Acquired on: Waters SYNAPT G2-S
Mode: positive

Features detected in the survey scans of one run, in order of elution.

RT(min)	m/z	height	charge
23.60	515.351	5.7e2	-
23.60	239.151	5.2e2	-
23.61	658.515	1.8e3	-
23.62	944.254	9.8e2	-
23.62	337.362	6.3e2	-
23.62	448.258	5.3e2	-
23.62	304.303	4.4e3	-
23.62	319.287	9.9e2	-
23.62	479.282	8.6e2	-
23.63	1032.360	8.0e2	-
23.63	438.380	7.8e2	-
23.63	960.213	6.6e2	-
23.63	275.260	5.2e2	-
23.63	331.219	5.3e2	-
23.63	615.491	7.8e2	-
23.64	560.338	5.3e2	-
23.64	894.232	1.7e3	1
23.64	299.342	5.9e2	-
23.65	305.306	1.1e3	-
23.65	950.295	7.1e2	-
23.69	894.246	8.4e2	-
23.71	923.268	3.4e3	-
23.71	805.548	8.4e2	-
23.73	761.515	6.7e2	-
23.73	443.339	6.0e2	-
23.74	894.234	1.4e3	1
23.74	527.439	7.3e2	-
23.74	571.465	9.6e2	-
23.75	483.413	5.6e2	-
23.76	331.217	9.2e2	-
23.76	526.436	2.3e3	-
23.77	1052.343	5.6e2	-
23.77	761.525	1.0e3	1
23.77	944.248	9.8e2	1
23.77	922.266	8.5e3	-
23.77	570.462	2.3e3	-
23.77	898.359	6.5e2	-
23.77	329.251	5.3e2	-
23.78	1032.363	7.4e2	1
23.79	482.409	1.7e3	-
23.79	559.334	1.2e3	-
23.79	540.454	6.1e2	-
23.79	291.140	1.5e3	-
23.79	329.320	9.2e2	-
23.80	325.213	6.2e2	-
23.80	543.319	5.6e2	-
23.80	761.530	7.2e2	-
23.80	894.225	6.9e2	-
23.80	806.552	5.2e2	-
23.81	944.259	6.2e2	-
23.81	805.553	5.6e2	-
23.81	279.282	1.9e3	1
23.81	605.409	5.7e2	-
23.82	923.268	3.3e3	1
23.82	560.335	5.3e2	-
23.83	268.265	5.4e2	-
23.84	653.410	8.0e2	-
23.84	898.360	7.9e2	-
23.84	448.261	6.5e2	-
23.84	527.437	6.6e2	-
23.84	503.428	5.6e2	-
23.86	614.488	9.0e2	-
23.86	1054.357	6.0e2	-
23.88	329.316	6.0e2	-
23.89	446.272	1.5e3	-
23.93	924.271	1.1e3	-
23.94	320.244	6.2e2	-
23.94	346.314	5.8e2	-
23.94	950.304	5.3e2	-
23.94	256.302	8.0e2	-
23.94	59.062	7.5e2	-
23.94	1032.363	7.0e2	-
23.94	653.402	5.3e2	-
23.95	329.253	7.6e2	-
23.96	327.374	5.3e2	-
23.97	360.367	1.2e3	-
23.97	899.367	5.2e2	-
23.97	894.224	6.4e2	-
23.98	413.269	6.8e2	-
23.98	504.327	8.4e2	-
23.99	570.461	1.0e3	-
23.99	653.409	8.3e2	-
23.99	898.358	6.6e2	-
24.00	268.265	5.6e2	-
24.00	658.515	5.5e2	-
24.00	944.257	7.0e2	-
24.00	463.310	5.1e2	-
24.01	805.548	9.1e2	-
24.01	617.338	8.2e2	-
24.01	653.414	6.3e2	-
24.01	1052.341	5.4e2	-
24.01	559.339	1.0e3	-
24.01	950.303	6.1e2	-
24.03	320.578	6.9e2	-
24.03	504.322	5.9e2	-
24.03	762.523	5.5e2	-
24.04	447.256	1.9e3	-
24.04	333.336	5.6e2	-
24.06	325.361	8.1e2	-
24.06	653.407	7.5e2	-
